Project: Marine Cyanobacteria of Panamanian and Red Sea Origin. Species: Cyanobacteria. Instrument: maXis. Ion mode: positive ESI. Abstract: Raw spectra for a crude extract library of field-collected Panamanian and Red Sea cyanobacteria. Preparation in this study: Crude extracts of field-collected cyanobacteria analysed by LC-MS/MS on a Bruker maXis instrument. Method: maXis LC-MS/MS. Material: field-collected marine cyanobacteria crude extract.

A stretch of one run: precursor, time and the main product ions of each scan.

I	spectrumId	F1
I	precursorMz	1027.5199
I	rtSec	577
# peak_mz;Relative intensity
409.1806;9
423.1997;12
509.2352;12
527.2433;9
528.2525;8
595.2731;7
609.2957;10
623.2897;12
627.2964;13
709.3404;12
809.3936;8
810.3971;8
813.3785;11
1027.5096;100
$$$$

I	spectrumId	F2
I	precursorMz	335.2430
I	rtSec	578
# peak_mz;Relative intensity
95.0883;14
105.0821;17
107.0845;29
135.1160;23
147.1204;14
155.0462;17
161.1334;17
191.0829;11
207.2161;23
225.0385;30
288.2758;14
333.2448;23
333.2984;24
335.2392;100
$$$$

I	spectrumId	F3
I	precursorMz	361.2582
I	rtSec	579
# peak_mz;Relative intensity
109.1001;9
121.1017;11
147.1207;8
153.0693;13
161.0374;12
163.1488;10
189.0739;9
189.1624;8
203.0879;9
256.2217;7
310.2623;7
313.2902;10
359.2383;28
361.2564;100
$$$$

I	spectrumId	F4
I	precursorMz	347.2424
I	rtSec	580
# peak_mz;Relative intensity
95.0825;16
105.0712;17
147.0286;16
149.1286;18
161.0479;13
163.0589;26
175.0599;26
189.0677;18
191.0887;14
273.1691;15
301.2038;14
327.2852;18
345.2281;15
347.2405;100
$$$$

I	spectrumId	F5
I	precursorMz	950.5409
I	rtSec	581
# peak_mz;Relative intensity
223.0948;54
323.1474;70
337.1633;68
423.2015;84
437.2153;99
441.2110;65
523.2469;42
537.2676;100
541.2633;69
637.3182;86
641.3157;65
737.3751;49
741.3730;45
950.5395;49
$$$$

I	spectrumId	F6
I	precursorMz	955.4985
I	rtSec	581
# peak_mz;Relative intensity
323.1476;17
337.1625;10
423.2012;19
437.2149;18
441.2092;11
523.2514;12
537.2675;25
538.2716;7
541.2657;20
637.3197;22
641.3137;12
737.3733;10
837.4243;8
955.4896;100
$$$$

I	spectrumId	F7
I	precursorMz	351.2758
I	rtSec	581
# peak_mz;Relative intensity
95.0833;6
109.1007;8
121.0972;8
123.1181;6
133.1030;5
135.1152;7
149.1354;8
175.1481;10
189.1684;5
245.2245;5
331.3022;6
349.2546;73
349.2997;6
351.2724;100
$$$$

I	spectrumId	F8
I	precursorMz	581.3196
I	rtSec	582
# peak_mz;Relative intensity
109.0683;7
157.1011;8
183.1197;8
223.1541;16
254.1881;8
288.1696;7
325.0634;8
423.2556;10
450.2302;8
467.2809;13
509.2897;10
537.2901;10
553.3203;8
581.3153;100
$$$$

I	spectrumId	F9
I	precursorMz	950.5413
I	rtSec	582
# peak_mz;Relative intensity
183.1017;36
323.1466;69
337.1615;60
423.1991;71
437.2152;50
441.2111;37
523.2528;37
537.2675;67
541.2622;100
637.3194;60
641.3130;57
737.3714;47
741.3611;40
950.5307;62
$$$$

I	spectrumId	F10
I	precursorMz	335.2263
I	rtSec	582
# peak_mz;Relative intensity
128.1118;33
149.0206;100
151.0648;32
161.1300;53
168.0284;23
175.1483;31
177.0755;32
189.1610;28
205.1956;28
318.2863;33
332.3142;34
333.1381;23
333.2982;88
$$$$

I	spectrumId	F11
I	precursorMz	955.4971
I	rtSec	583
# peak_mz;Relative intensity
323.1454;17
337.1596;18
341.1566;13
423.2001;28
437.2164;20
441.2071;16
537.2661;33
541.2598;23
637.3183;21
641.3163;24
642.3179;10
737.3691;19
741.3686;15
955.4856;100
$$$$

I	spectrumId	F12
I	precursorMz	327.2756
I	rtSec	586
# peak_mz;Relative intensity
95.0842;29
105.0401;20
107.0833;26
108.0858;17
109.0997;39
111.1169;17
123.1152;18
137.1330;26
153.1559;17
161.1398;24
219.2022;21
276.2755;25
307.3049;17
325.2564;100
$$$$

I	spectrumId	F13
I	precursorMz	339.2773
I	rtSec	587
# peak_mz;Relative intensity
93.0695;5
105.0704;4
107.0866;8
109.1024;13
121.1017;5
135.1165;5
137.1313;8
149.1302;6
163.1467;6
177.1673;5
205.1914;7
219.2111;4
337.2545;29
339.2729;100
$$$$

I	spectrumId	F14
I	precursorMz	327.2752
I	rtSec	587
# peak_mz;Relative intensity
95.0837;4
109.1011;4
123.1166;6
135.1221;4
139.1490;5
147.0858;5
227.0866;6
237.0987;4
262.7241;5
277.2938;4
294.1381;5
302.3430;5
325.2544;30
327.2709;100
$$$$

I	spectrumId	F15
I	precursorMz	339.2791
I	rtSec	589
# peak_mz;Relative intensity
95.0865;18
107.0855;22
109.1014;13
121.1009;22
123.1180;33
131.0523;14
133.0658;14
135.1183;27
137.1335;18
149.1315;16
151.1508;13
163.1501;22
189.1618;13
337.2568;100
$$$$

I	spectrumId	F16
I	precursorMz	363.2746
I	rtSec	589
# peak_mz;Relative intensity
121.1167;3
136.1259;4
145.0998;4
149.1333;5
161.0464;5
173.1297;4
177.1628;4
191.0814;3
205.1035;6
231.2111;5
271.2377;4
343.1757;4
361.2538;43
363.2702;100
$$$$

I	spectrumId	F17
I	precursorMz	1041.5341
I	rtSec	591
# peak_mz;Relative intensity
323.1452;9
409.1844;5
423.1998;6
523.2491;10
537.2639;7
541.2623;5
623.3052;12
627.2976;9
637.3200;5
641.3104;6
723.3554;12
727.3466;8
823.4029;6
1041.5242;100
$$$$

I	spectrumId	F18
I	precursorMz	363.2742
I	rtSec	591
# peak_mz;Relative intensity
109.1001;4
135.1152;4
151.0948;3
154.9449;3
159.1203;8
173.1363;4
175.1524;5
217.1071;3
311.2777;5
313.2397;4
313.2925;5
313.3840;4
361.2549;47
363.2724;100
$$$$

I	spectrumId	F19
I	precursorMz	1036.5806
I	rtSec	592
# peak_mz;Relative intensity
183.1018;100
223.0960;44
323.1557;48
423.1991;62
509.2339;49
523.2538;74
527.2457;64
537.2603;46
541.2621;58
623.3080;78
627.2975;69
723.3546;48
823.4005;74
1036.5675;53
$$$$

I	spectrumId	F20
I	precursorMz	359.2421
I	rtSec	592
# peak_mz;Relative intensity
105.0676;41
121.0994;50
123.0837;43
161.0366;48
163.0587;42
189.0735;54
203.0859;38
217.1919;33
285.2613;41
300.1965;43
311.2726;30
343.2500;40
357.2248;100
357.2643;60
$$$$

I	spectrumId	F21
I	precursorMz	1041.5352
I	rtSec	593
# peak_mz;Relative intensity
409.1794;8
423.2015;11
437.2173;6
523.2533;12
537.2675;13
623.3047;14
624.3152;6
627.2950;9
641.3207;7
723.3640;9
727.3481;9
823.4099;7
827.4024;9
1041.5233;100
$$$$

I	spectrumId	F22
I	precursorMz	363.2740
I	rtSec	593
# peak_mz;Relative intensity
68.9304;4
105.0669;5
121.0961;6
135.1165;5
149.1354;7
163.1445;6
175.1491;6
177.1575;6
189.0719;7
243.2104;5
296.3667;5
315.3093;5
361.2552;65
363.2711;100
$$$$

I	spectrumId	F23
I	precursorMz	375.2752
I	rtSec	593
# peak_mz;Relative intensity
133.1012;16
147.1185;11
156.1404;8
184.9922;8
189.0692;11
227.1829;10
236.1578;8
325.2877;10
337.1740;8
337.2520;20
343.2132;8
353.7530;9
373.2551;96
375.2708;100
$$$$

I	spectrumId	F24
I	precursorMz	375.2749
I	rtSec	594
# peak_mz;Relative intensity
95.0852;6
109.1007;7
121.1002;10
137.1292;8
149.1320;13
163.1521;7
191.1740;7
199.1484;7
203.0877;7
229.1063;8
325.2899;10
337.2469;7
373.2545;60
375.2705;100
$$$$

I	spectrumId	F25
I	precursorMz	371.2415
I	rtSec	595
# peak_mz;Relative intensity
119.0898;40
120.0946;25
137.1355;18
175.0566;25
217.0999;22
257.2325;19
279.2697;19
285.0086;23
285.0851;25
353.3124;23
354.2477;18
368.3115;19
369.2235;39
371.2361;100
$$$$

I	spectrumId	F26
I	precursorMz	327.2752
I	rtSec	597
# peak_mz;Relative intensity
109.1013;10
123.1164;7
199.1096;5
229.1591;7
257.2247;7
285.2829;9
304.0815;7
325.2523;22
327.2716;100
$$$$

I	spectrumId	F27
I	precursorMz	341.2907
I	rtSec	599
# peak_mz;Relative intensity
95.0852;12
107.0854;8
109.1015;10
110.1154;5
121.1030;4
123.1168;8
124.1179;5
125.1330;4
151.1458;6
173.0969;4
207.2179;5
247.2422;4
339.2736;96
341.2862;100
$$$$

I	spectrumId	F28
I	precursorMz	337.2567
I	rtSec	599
# peak_mz;Relative intensity
109.1017;24
121.1003;17
125.1263;17
135.1166;34
151.0758;16
163.0580;20
163.1456;20
191.1819;22
213.1032;16
272.0377;20
282.1711;18
297.1749;16
335.2470;22
337.2520;100
$$$$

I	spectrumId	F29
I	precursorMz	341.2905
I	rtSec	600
# peak_mz;Relative intensity
97.1011;5
109.1004;9
111.1152;4
121.0991;5
123.1191;4
135.1176;6
137.1340;15
149.1325;8
177.1618;5
205.1997;6
263.2686;4
289.2906;5
339.2715;100
341.2862;65
$$$$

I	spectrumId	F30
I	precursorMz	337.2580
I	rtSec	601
# peak_mz;Relative intensity
97.1050;16
107.0846;19
109.1006;10
115.0082;15
121.1036;16
135.1165;15
149.1321;20
194.1008;15
247.2380;15
295.2272;16
321.3103;11
327.1220;15
335.2412;21
337.2535;100
$$$$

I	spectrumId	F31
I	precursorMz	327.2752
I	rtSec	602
# peak_mz;Relative intensity
109.1027;6
114.0101;8
119.0515;5
123.0820;7
123.1154;6
175.1505;8
191.1778;7
194.8028;6
290.8968;8
327.2721;100
$$$$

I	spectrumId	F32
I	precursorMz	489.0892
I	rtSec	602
# peak_mz;Relative intensity
110.0027;8
123.0968;8
149.0229;100
149.1355;11
173.9655;10
246.1324;8
271.1561;8
387.2734;14
417.0253;29
419.0205;16
420.0340;10
469.3748;10
487.3432;10
489.0826;40
$$$$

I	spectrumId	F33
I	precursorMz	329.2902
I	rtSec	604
# peak_mz;Relative intensity
123.1179;6
147.1023;6
176.0334;8
191.1751;7
201.1939;7
215.0354;7
239.2383;9
240.2769;7
327.2001;5
327.2716;100
329.2882;98
$$$$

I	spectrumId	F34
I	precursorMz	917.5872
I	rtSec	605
# peak_mz;Relative intensity
521.2548;13
533.2507;14
537.3906;13
538.3918;13
555.2460;12
565.2424;20
579.2573;36
580.2620;16
607.2546;31
608.2623;11
621.2658;21
639.2781;36
886.5673;12
917.5786;100
$$$$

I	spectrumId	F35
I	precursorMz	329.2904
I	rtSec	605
# peak_mz;Relative intensity
95.0842;5
97.1014;8
109.1011;6
145.0998;10
151.1468;6
189.1260;5
306.1938;7
327.1629;5
327.2269;5
327.2704;100
329.2884;86
$$$$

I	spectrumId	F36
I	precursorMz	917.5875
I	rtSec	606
# peak_mz;Relative intensity
521.2588;9
537.4036;10
552.2750;15
553.2573;13
565.2393;22
566.2603;18
579.2605;35
580.2659;28
607.2576;20
639.2816;36
640.2902;18
642.2802;10
885.5536;14
917.5779;100
$$$$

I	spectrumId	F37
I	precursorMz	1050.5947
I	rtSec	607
# peak_mz;Relative intensity
183.1013;40
423.1961;60
437.2151;45
441.2048;47
523.2484;46
537.2655;77
537.3972;43
541.2580;64
637.3190;100
641.3182;51
737.3789;43
741.3622;56
837.4242;52
841.4178;40
$$$$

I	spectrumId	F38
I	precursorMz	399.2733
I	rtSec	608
# peak_mz;Relative intensity
149.0992;10
159.1164;9
163.1497;9
169.0987;10
173.0958;11
185.1304;10
191.1084;19
315.1668;14
333.1743;12
361.2555;75
379.2956;12
397.2515;41
397.3524;11
399.2704;100
$$$$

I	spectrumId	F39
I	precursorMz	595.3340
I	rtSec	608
# peak_mz;Relative intensity
279.1190;7
331.2139;7
437.2694;7
523.3139;10
551.3060;8
567.3376;10
568.3250;11
578.4761;6
592.3492;7
592.5067;7
593.2998;7
593.3551;14
593.3937;13
595.3286;100
$$$$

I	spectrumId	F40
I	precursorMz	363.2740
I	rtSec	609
# peak_mz;Relative intensity
109.1009;3
111.1167;4
135.1162;4
147.1133;3
149.1288;3
163.1458;7
175.0564;4
177.0754;4
203.0885;3
203.1810;4
313.2900;3
315.3028;3
361.2543;45
363.2701;100
$$$$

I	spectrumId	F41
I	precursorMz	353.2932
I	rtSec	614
# peak_mz;Relative intensity
107.0839;8
109.1024;5
121.1041;5
123.1184;5
135.1149;5
136.1208;6
137.1325;6
149.1317;5
163.1519;7
191.1767;7
301.2898;6
331.3032;9
351.2716;57
353.2886;100
$$$$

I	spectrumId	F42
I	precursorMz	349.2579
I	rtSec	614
# peak_mz;Relative intensity
107.0861;11
114.9166;13
145.1001;21
149.1315;12
163.0542;21
163.1486;14
177.0722;26
211.1482;18
217.1844;17
230.0455;14
301.2887;23
311.1032;13
347.2431;25
349.2566;100
$$$$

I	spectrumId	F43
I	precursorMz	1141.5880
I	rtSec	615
# peak_mz;Relative intensity
323.1438;6
409.1808;5
423.2018;5
523.2456;4
537.2643;7
549.2490;9
623.3044;7
627.3040;6
641.3175;6
723.3552;8
724.3660;5
823.3984;6
1023.5099;5
1141.5757;100
$$$$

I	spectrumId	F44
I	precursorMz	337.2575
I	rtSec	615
# peak_mz;Relative intensity
102.0482;27
123.1180;22
149.1324;43
179.1776;20
289.2835;23
299.2370;18
321.2472;22
334.3085;37
335.1648;29
335.2219;29
335.2498;37
337.2547;100
$$$$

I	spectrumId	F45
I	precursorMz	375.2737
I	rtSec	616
# peak_mz;Relative intensity
113.0605;7
159.1170;12
161.1323;12
173.1390;9
175.1517;8
187.1485;10
189.0716;9
213.1640;9
215.1774;8
243.2082;10
245.2220;7
258.2305;7
373.2537;57
375.2699;100
$$$$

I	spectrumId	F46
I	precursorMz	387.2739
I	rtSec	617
# peak_mz;Relative intensity
95.0852;8
106.0649;5
154.0898;5
201.0783;6
201.1588;5
204.0958;6
215.1828;5
257.1302;6
285.1652;7
349.2508;6
369.2768;8
372.2955;6
385.2523;62
387.2694;100
$$$$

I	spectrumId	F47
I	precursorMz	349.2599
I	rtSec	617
# peak_mz;Relative intensity
123.1137;25
135.0276;22
137.1312;39
149.1349;57
159.0820;19
163.0605;26
166.0414;23
177.1670;21
191.0892;29
207.0553;19
231.2080;30
301.2782;33
347.3143;30
349.2549;100
$$$$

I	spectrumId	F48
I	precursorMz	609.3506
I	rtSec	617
# peak_mz;Relative intensity
213.1321;9
327.2304;12
334.1815;10
451.2935;10
463.2576;10
565.3140;12
566.3187;18
591.3344;23
592.3413;30
606.4106;10
607.2402;10
607.3350;10
607.4076;15
609.3432;100
$$$$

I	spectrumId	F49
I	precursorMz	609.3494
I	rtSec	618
# peak_mz;Relative intensity
322.2152;8
327.2311;11
537.3218;9
564.3041;7
565.3153;22
566.3223;20
567.3162;8
577.3222;8
591.3312;28
592.3442;13
606.2834;7
607.3868;7
607.4685;8
609.3412;100
$$$$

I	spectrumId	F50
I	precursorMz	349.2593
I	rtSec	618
# peak_mz;Relative intensity
137.1366;84
147.1214;39
149.0481;37
161.1285;70
162.0476;58
163.1518;50
166.0441;66
177.0742;39
231.2122;56
273.2519;39
301.2980;72
335.1369;59
347.1627;35
347.3103;100
$$$$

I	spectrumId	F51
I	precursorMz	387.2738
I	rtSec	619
# peak_mz;Relative intensity
95.0860;12
105.0691;7
133.1018;7
147.1145;8
149.1356;7
155.0834;11
159.1181;7
161.0434;12
203.1809;8
213.1658;8
271.1564;7
349.2549;9
385.2521;27
387.2704;100
$$$$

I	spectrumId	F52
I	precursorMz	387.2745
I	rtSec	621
# peak_mz;Relative intensity
109.1007;10
149.1309;9
189.0748;7
194.0847;8
201.1611;9
227.1861;8
241.1937;7
285.1576;7
289.1734;7
339.3082;7
349.2533;8
385.2537;52
385.3469;10
387.2697;100
$$$$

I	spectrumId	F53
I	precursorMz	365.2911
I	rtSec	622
# peak_mz;Relative intensity
95.0859;6
109.0997;8
123.1180;7
135.1165;15
137.1336;6
145.1025;6
147.1185;12
149.1320;10
175.1512;6
177.0741;10
205.1905;6
217.1942;6
363.2725;77
365.2870;100
$$$$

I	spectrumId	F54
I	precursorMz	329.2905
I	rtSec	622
# peak_mz;Relative intensity
95.0989;6
137.1341;5
208.0672;5
217.1650;4
276.3419;6
285.0117;4
327.2709;29
329.2876;100
$$$$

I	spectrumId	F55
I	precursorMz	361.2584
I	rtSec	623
# peak_mz;Relative intensity
119.0876;21
135.1137;28
152.0569;27
159.1166;24
161.1331;22
163.1405;22
187.1444;25
191.0871;24
217.1938;19
267.2705;45
298.9605;18
341.3019;79
359.2480;26
361.2549;100
$$$$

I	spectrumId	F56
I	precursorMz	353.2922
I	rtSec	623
# peak_mz;Relative intensity
95.0849;4
107.0863;9
109.1006;12
121.0988;5
135.1157;5
137.1300;8
149.1334;11
163.1460;6
177.1626;6
179.1753;5
205.1915;6
303.3018;5
351.2694;39
353.2875;100
$$$$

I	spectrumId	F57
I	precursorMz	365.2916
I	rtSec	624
# peak_mz;Relative intensity
95.0854;4
107.0839;5
119.0863;5
121.0998;8
123.1165;6
135.1157;4
137.1336;3
149.1320;6
171.1155;5
177.0702;5
187.1108;3
189.1659;4
363.2706;64
365.2885;100
$$$$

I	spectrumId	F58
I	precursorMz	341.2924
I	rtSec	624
# peak_mz;Relative intensity
95.0871;26
107.0859;21
109.1083;26
111.1235;14
123.1119;13
125.1316;14
133.0670;13
165.1693;16
173.0921;12
240.2394;22
323.3329;17
325.2646;11
339.2704;100
$$$$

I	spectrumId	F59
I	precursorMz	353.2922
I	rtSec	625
# peak_mz;Relative intensity
107.0832;3
109.1021;4
123.1175;5
135.1162;4
136.1185;4
137.1313;3
163.1463;5
177.1618;4
179.1781;5
219.2090;4
303.3019;3
313.2827;4
351.2705;32
353.2873;100
$$$$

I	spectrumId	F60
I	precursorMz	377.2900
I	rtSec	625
# peak_mz;Relative intensity
109.0987;7
137.1329;7
147.1169;8
149.1331;6
163.1498;8
165.0683;6
175.0611;6
177.1656;8
197.1301;6
229.2076;6
361.3452;7
375.2698;64
375.3151;6
377.2870;100
$$$$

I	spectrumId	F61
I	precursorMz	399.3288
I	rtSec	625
# peak_mz;Relative intensity
147.0855;10
147.1175;9
171.1180;17
173.0957;11
298.2663;7
351.3083;10
356.2862;9
363.3327;8
379.2610;7
380.3281;7
383.3316;10
397.2562;20
397.3446;11
399.3265;100
$$$$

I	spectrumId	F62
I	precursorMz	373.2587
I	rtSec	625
# peak_mz;Relative intensity
99.0471;25
105.0719;22
147.1201;22
161.0415;22
175.0592;31
183.1196;22
189.0734;24
191.0935;39
198.9914;22
203.0916;21
215.1812;31
334.2818;22
371.2405;48
373.2563;100
$$$$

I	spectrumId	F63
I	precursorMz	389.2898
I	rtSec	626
# peak_mz;Relative intensity
109.1012;8
133.0991;11
134.1028;8
145.0992;8
149.0247;17
191.1973;8
203.1836;9
245.1447;8
245.2225;9
257.2254;13
343.2834;8
351.2682;9
387.2719;43
389.2867;100
$$$$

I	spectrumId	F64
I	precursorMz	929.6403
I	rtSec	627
# peak_mz;Relative intensity
377.3071;13
485.3468;11
512.4940;9
521.2554;10
523.3603;12
537.3926;13
538.3971;10
549.3801;8
553.3729;9
565.2426;100
566.2454;37
567.2551;10
575.3599;13
929.6302;35
$$$$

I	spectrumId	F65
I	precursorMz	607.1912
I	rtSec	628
# peak_mz;Relative intensity
436.1198;12
449.1301;12
463.1425;23
464.1466;16
465.1379;20
466.1418;14
491.1343;15
550.1461;15
551.1935;16
564.1756;10
579.1856;12
580.1866;15
581.1800;26
607.1844;100
$$$$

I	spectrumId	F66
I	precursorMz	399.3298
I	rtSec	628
# peak_mz;Relative intensity
99.0847;40
131.0821;59
135.1149;83
140.9969;44
145.1036;42
147.1169;64
157.1040;44
175.1156;60
183.1154;59
297.2517;57
325.3106;42
382.2860;56
383.3317;43
397.2619;100
$$$$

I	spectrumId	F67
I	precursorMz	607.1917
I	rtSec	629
# peak_mz;Relative intensity
435.1089;11
437.1248;9
463.1426;37
464.1489;13
465.1481;17
467.1563;11
491.1331;9
547.1671;11
552.1509;7
564.1635;8
579.1842;19
580.1887;9
581.1890;8
607.1842;100
$$$$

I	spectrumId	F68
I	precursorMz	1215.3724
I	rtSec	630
# peak_mz;Relative intensity
579.1910;4
580.1827;4
581.1874;3
582.1820;3
606.1780;26
607.1833;100
608.1859;53
609.1819;57
609.3420;4
610.1880;25
611.1796;14
815.5485;7
816.5447;5
887.5615;4
$$$$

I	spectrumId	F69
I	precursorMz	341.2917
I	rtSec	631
# peak_mz;Relative intensity
111.1131;5
112.1203;4
123.1200;4
125.1320;5
289.2900;8
291.3040;3
339.2705;17
341.2884;100
$$$$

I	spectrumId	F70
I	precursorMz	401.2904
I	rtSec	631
# peak_mz;Relative intensity
131.0843;10
144.0811;33
145.0880;8
157.1005;15
166.0595;9
201.1236;9
215.1770;11
247.1725;8
361.2487;17
363.2706;51
383.3079;15
399.2706;49
399.3276;40
401.2853;100
$$$$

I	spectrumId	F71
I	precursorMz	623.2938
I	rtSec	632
# peak_mz;Relative intensity
476.2197;6
503.2437;13
535.2686;14
536.2733;7
545.2545;41
546.2578;16
563.2642;6
564.2731;11
573.2487;13
574.2553;7
591.2616;6
605.2721;19
606.2787;8
623.2863;100
$$$$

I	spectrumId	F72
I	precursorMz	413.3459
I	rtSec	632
# peak_mz;Relative intensity
107.0503;6
133.1009;6
135.0808;6
137.1318;6
173.0954;6
173.1312;7
175.1118;8
191.1088;8
375.2701;21
393.2861;9
395.3308;6
411.2720;11
411.3277;19
413.3412;100
$$$$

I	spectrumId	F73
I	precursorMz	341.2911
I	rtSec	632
# peak_mz;Relative intensity
93.0733;29
123.1174;27
141.0724;31
149.1379;51
170.1048;29
189.1386;27
201.1347;30
295.2306;29
339.2703;100
$$$$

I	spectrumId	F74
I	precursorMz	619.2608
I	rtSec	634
# peak_mz;Relative intensity
476.2396;16
477.2198;17
486.2138;15
499.2120;22
503.2434;21
535.2685;42
545.2546;100
546.2592;25
564.2702;22
573.2438;47
574.2494;19
591.2609;25
605.2742;39
619.2547;62
$$$$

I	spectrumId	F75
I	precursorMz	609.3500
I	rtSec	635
# peak_mz;Relative intensity
451.2836;1
495.3117;2
496.3099;2
507.2776;2
508.2725;2
537.3263;3
552.2728;2
553.2748;2
565.3189;11
566.3176;4
581.3471;6
582.3491;3
591.3395;4
609.3433;100
$$$$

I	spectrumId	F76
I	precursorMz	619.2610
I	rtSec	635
# peak_mz;Relative intensity
421.2398;13
459.2187;15
477.2271;12
486.2063;13
500.2190;21
503.2414;28
535.2697;41
545.2549;100
546.2566;29
559.2314;13
564.2695;27
573.2469;50
605.2743;39
619.2547;46
$$$$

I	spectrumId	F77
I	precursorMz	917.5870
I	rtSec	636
# peak_mz;Relative intensity
521.2502;13
552.2703;12
565.2435;19
566.2487;8
579.2603;38
580.2647;16
606.2441;12
607.2587;28
621.2731;12
622.2730;8
639.2831;28
640.2902;13
885.5566;10
917.5804;100
$$$$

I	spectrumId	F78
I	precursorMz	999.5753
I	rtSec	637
# peak_mz;Relative intensity
435.3351;5
545.2528;10
545.2977;4
546.2548;8
577.3851;4
605.2717;14
606.2756;11
609.3551;4
623.2864;100
624.2870;24
624.3747;4
625.3002;7
645.2729;18
646.2678;5
$$$$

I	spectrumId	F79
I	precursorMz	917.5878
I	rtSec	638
# peak_mz;Relative intensity
503.2444;15
521.2576;14
565.2456;16
566.2419;14
579.2623;30
580.2648;26
606.2479;15
607.2515;27
608.2585;16
621.2656;13
639.2784;42
640.2797;21
885.5552;9
917.5780;100
$$$$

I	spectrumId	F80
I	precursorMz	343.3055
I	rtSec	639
# peak_mz;Relative intensity
95.0852;4
111.0338;4
119.0848;5
123.1144;7
149.1377;5
151.1448;3
175.1054;5
189.1353;5
259.2078;6
286.2846;7
341.1607;8
341.2870;73
343.3022;100
$$$$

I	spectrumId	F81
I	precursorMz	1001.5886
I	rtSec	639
# peak_mz;Relative intensity
391.2961;4
545.2513;8
546.2514;7
605.2731;19
606.2813;14
607.2809;5
623.2850;100
624.2860;35
625.2916;11
626.2914;4
645.2672;20
646.2667;14
$$$$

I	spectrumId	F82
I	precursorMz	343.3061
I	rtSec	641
# peak_mz;Relative intensity
101.0462;5
109.1042;6
123.1195;6
163.1480;6
291.2956;5
341.1913;4
341.2879;77
343.3033;100
$$$$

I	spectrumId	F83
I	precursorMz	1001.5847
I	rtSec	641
# peak_mz;Relative intensity
135.0785;4
473.3407;4
545.2560;17
557.3441;6
605.2735;18
606.2797;10
623.2863;100
623.4164;5
624.2859;38
625.2912;10
625.4108;4
626.2928;5
645.2639;10
646.2642;9
$$$$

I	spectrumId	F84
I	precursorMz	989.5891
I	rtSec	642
# peak_mz;Relative intensity
453.3322;7
545.2604;8
549.3256;7
553.3229;7
587.3352;9
598.4488;8
601.3777;10
605.2800;22
606.2785;11
623.2830;100
624.2875;60
625.2862;13
625.4005;7
645.2651;8
$$$$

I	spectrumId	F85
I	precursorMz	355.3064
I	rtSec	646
# peak_mz;Relative intensity
95.0839;14
107.0843;5
109.1009;9
121.0991;5
123.1152;7
125.1331;6
149.1314;4
179.1764;8
205.1923;6
305.3179;5
314.2903;5
352.2753;6
353.2888;85
355.3029;100
$$$$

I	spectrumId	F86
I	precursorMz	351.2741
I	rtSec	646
# peak_mz;Relative intensity
92.8625;11
109.1013;8
111.1153;16
123.0264;14
136.1232;19
147.1170;19
303.3074;9
313.2977;8
331.2982;13
349.1945;25
349.2558;8
349.3060;19
351.2708;100
$$$$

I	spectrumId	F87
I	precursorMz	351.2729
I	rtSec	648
# peak_mz;Relative intensity
109.1015;9
111.1164;11
123.1160;9
123.1409;11
135.1125;14
154.1312;11
215.1402;17
266.2659;11
303.3036;13
331.3028;11
349.1888;16
349.2606;12
349.3283;9
351.2704;100
$$$$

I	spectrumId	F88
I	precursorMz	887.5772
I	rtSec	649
# peak_mz;Relative intensity
531.2363;11
548.2349;7
549.2504;22
550.2487;10
559.2324;8
591.2587;24
592.2560;10
593.2502;7
608.2612;28
609.2679;100
610.2756;37
611.2769;11
612.2863;8
887.5654;54
$$$$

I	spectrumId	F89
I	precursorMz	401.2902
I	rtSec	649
# peak_mz;Relative intensity
97.1050;9
119.0854;15
149.1338;10
169.0999;14
177.0797;9
185.1299;9
319.2622;9
351.3057;12
363.2643;17
383.2978;13
384.3474;9
385.3557;12
399.2708;40
401.2880;100
$$$$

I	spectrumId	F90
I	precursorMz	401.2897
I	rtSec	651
# peak_mz;Relative intensity
147.1150;8
149.1273;10
163.1468;10
173.1384;8
179.1796;9
213.1653;9
215.1830;11
231.2193;10
257.2220;9
367.3454;9
382.3148;9
385.3425;11
399.2689;26
401.2838;100
$$$$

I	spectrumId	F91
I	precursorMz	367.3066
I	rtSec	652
# peak_mz;Relative intensity
91.0527;6
95.0845;10
107.0853;8
109.0990;17
111.1171;6
121.1008;9
123.1159;10
124.1208;6
137.1333;11
151.1445;9
165.1623;6
317.3169;9
365.2880;74
367.3029;100
$$$$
